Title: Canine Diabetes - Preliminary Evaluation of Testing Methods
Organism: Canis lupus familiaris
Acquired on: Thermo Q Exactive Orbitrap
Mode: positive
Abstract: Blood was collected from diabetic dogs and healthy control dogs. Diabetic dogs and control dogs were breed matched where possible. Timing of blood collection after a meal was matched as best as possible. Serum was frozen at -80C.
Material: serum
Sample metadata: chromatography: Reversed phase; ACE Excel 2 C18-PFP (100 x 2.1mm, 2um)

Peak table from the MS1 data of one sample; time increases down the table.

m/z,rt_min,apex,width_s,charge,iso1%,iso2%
141.0423,6.35,2.3e5,2,-,-,-
117.0544,6.35,2.0e5,19,-,-,-
176.9716,6.35,1.9e5,83,-,-,-
533.1594,6.35,1.1e6,2,1,24,5
511.1777,6.35,5.2e5,1,1,27,6
257.0986,6.35,5.2e5,2,1,5,-
186.9559,6.35,3.3e5,110,-,-,-
302.0975,6.35,3.1e5,2,1,18,-
186.0505,6.35,2.8e5,2,-,-,-
328.1381,6.36,4.5e5,3,1,18,-
161.0917,6.37,8.3e5,3,1,6,-
167.0675,6.38,2.0e5,3,-,-,-
127.0752,6.39,3.1e5,4,-,-,-
82.0222,6.39,2.2e5,12,-,-,-
212.1275,6.40,6.5e5,3,1,12,-
127.0388,6.40,3.4e5,4,-,-,-
211.1071,6.41,1.2e6,2,1,11,-
216.1225,6.41,6.6e5,2,1,11,-
82.5371,6.42,6.8e5,100,-,-,-
156.1380,6.42,2.4e5,4,1,10,-
100.5100,6.43,1.9e5,72,-,-,-
197.1280,6.45,2.3e5,2,1,10,-
123.0802,6.45,3.3e5,9,-,-,-
219.1333,6.45,2.0e5,3,1,11,-
185.6263,6.46,2.3e5,5,-,-,-
157.0832,6.48,9.8e5,4,-,-,-
180.1014,6.48,2.7e5,2,1,10,-
136.0755,6.48,3.6e5,2,-,-,-
192.0651,6.48,1.2e6,2,1,10,-
115.0388,6.48,2.2e5,4,-,-,-
144.1016,6.49,7.4e5,2,1,8,-
224.1252,6.49,3.3e5,2,-,-,-
241.0925,6.51,3.4e5,2,1,10,-
263.0743,6.51,2.0e5,2,-,-,-
247.1282,6.54,1.9e5,2,-,-,-
265.1210,6.55,4.7e5,2,1,11,4
252.1223,6.56,6.6e5,2,1,14,-
208.0997,6.57,7.3e5,2,1,11,-
100.0288,6.58,3.6e5,81,-,-,-
293.1124,6.59,3.1e5,2,1,19,-
212.1276,6.60,1.7e5,2,1,12,-
282.1177,6.61,2.7e5,2,1,10,-
287.0730,6.61,5.5e5,2,1,12,-
194.1171,6.62,1.4e6,14,-,-,-
144.1017,6.62,7.5e5,3,1,8,-
143.0393,6.62,4.4e5,100,-,-,-
170.5623,6.62,2.2e5,2,2,20,-
88.0393,6.62,1.8e5,4,-,-,-
119.0491,6.62,3.5e5,2,-,-,-
150.0491,6.62,3.5e5,2,2,13,-
125.1072,6.62,2.3e5,3,-,-,-
99.0804,6.62,2.0e5,3,-,-,-
242.0992,6.62,2.0e5,2,-,-,-
128.0543,6.62,1.9e5,2,-,-,-
159.0544,6.62,1.8e5,2,-,-,-
158.0809,6.63,6.3e5,7,1,8,-
219.7114,6.64,1.1e6,7,2,27,-
134.0445,6.64,2.3e5,2,-,-,-
240.1799,6.64,1.0e6,2,1,11,-
212.1488,6.65,4.2e5,2,1,8,-
221.0915,6.65,5.1e5,2,1,11,-
231.1698,6.66,1.8e5,2,-,-,-
262.1643,6.66,4.0e5,2,1,13,-
182.1172,6.66,5.6e5,2,1,11,-
240.1200,6.68,2.7e5,2,1,13,-
77.9985,6.68,1.9e5,1,-,-,-
99.0138,6.69,3.1e5,45,-,-,-
99.5122,6.69,4.2e5,83,-,-,-
146.1172,6.71,7.0e5,3,1,7,-
111.0803,6.72,4.8e5,2,1,9,-
305.0847,6.72,8.8e5,2,1,11,-
224.1251,6.72,6.8e5,2,1,11,-
151.0612,6.72,5.7e5,2,1,6,-
283.1029,6.72,5.7e5,2,1,13,-
88.0391,6.72,5.3e5,2,-,-,-
208.1633,6.72,3.9e5,2,-,-,-
97.5144,6.72,3.5e5,83,-,-,-
227.1019,6.73,3.5e5,3,1,11,-
367.1492,6.73,2.2e5,2,1,19,-
146.0809,6.74,3.3e5,3,1,7,-
100.0756,6.74,2.1e5,5,-,-,-
231.0833,6.77,2.5e5,2,1,9,-
209.1014,6.77,1.9e5,2,-,-,-
82.0222,6.77,3.1e5,25,-,-,-
189.1229,6.80,4.6e5,2,1,9,-
237.0863,6.80,4.4e5,2,1,15,-
286.1027,6.81,4.8e5,2,1,13,-
154.0608,6.81,3.9e5,2,-,-,-
308.0845,6.81,2.0e5,2,1,13,-
180.1590,6.81,2.7e5,2,1,8,-
152.1278,6.82,2.3e5,2,-,-,-
138.0911,6.82,9.0e5,2,1,8,-
231.1698,6.82,6.2e5,2,1,13,-
247.1282,6.83,1.4e6,2,1,10,-
189.1018,6.84,1.3e6,2,1,13,-
326.1450,6.85,2.0e5,2,1,13,-
174.1122,6.86,2.0e5,2,-,-,-
221.0915,6.86,5.2e5,3,1,11,-
216.1590,6.86,1.8e5,2,-,-,-
382.1698,6.88,1.0e6,2,1,19,-
